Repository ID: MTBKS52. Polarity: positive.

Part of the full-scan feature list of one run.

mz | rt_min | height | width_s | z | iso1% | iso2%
732.029 | 3.85 | 7.0e0 | 5 | - | - | -
339.550 | 3.86 | 1.7e1 | 4 | - | - | -
603.141 | 3.86 | 3.4e1 | 7 | - | - | -
599.611 | 3.87 | 2.6e1 | 3 | - | - | -
549.148 | 3.87 | 1.1e1 | 4 | - | - | -
159.960 | 3.87 | 7.1e0 | 7 | - | - | -
1198.201 | 3.88 | 3.6e1 | 4 | - | - | -
1184.245 | 3.88 | 2.5e1 | 2 | - | - | -
597.159 | 3.88 | 1.6e1 | 4 | - | - | -
600.632 | 3.88 | 1.6e1 | 4 | - | - | -
310.047 | 3.89 | 1.7e1 | 3 | - | - | -
442.132 | 3.91 | 1.6e1 | 4 | - | - | -
177.055 | 3.91 | 1.6e1 | 8 | - | - | -
1175.325 | 3.92 | 1.8e1 | 3 | - | - | -
142.961 | 3.92 | 6.1e0 | 5 | - | - | -
333.040 | 3.92 | 3.1e1 | 3 | - | - | -
451.120 | 3.92 | 1.1e1 | 5 | - | - | -
645.162 | 3.92 | 9.1e0 | 3 | - | - | -
349.141 | 3.92 | 9.1e0 | 3 | - | - | -
697.080 | 3.92 | 8.1e0 | 5 | - | - | -
662.067 | 3.93 | 2.0e1 | 3 | - | - | -
651.127 | 3.93 | 7.1e0 | 6 | - | - | -
100.510 | 3.94 | 6.1e0 | 3 | - | - | -
112.015 | 3.95 | 1.4e1 | 2 | - | - | -
641.270 | 3.97 | 6.1e0 | 4 | - | - | -
128.953 | 3.98 | 3.7e1 | 11 | - | - | -
100.010 | 3.99 | 3.2e0 | 3 | - | - | -
582.162 | 4.00 | 2.3e1 | 4 | - | - | -
112.019 | 4.00 | 1.7e1 | 4 | - | - | -
100.506 | 4.00 | 1.0e1 | 5 | - | - | -
139.994 | 4.00 | 8.1e0 | 5 | - | - | -
207.141 | 4.01 | 2.9e1 | 3 | - | - | -
633.139 | 4.01 | 8.1e0 | 3 | - | - | -
117.930 | 4.01 | 7.1e0 | 5 | - | - | -
272.114 | 4.03 | 2.1e1 | 3 | - | - | -
155.071 | 4.03 | 8.1e0 | 3 | - | - | -
102.096 | 4.03 | 6.1e0 | 4 | - | - | -
115.968 | 4.03 | 1.2e1 | 9 | - | - | -
664.085 | 4.04 | 3.5e1 | 3 | - | - | -
186.957 | 4.04 | 2.9e1 | 6 | - | - | -
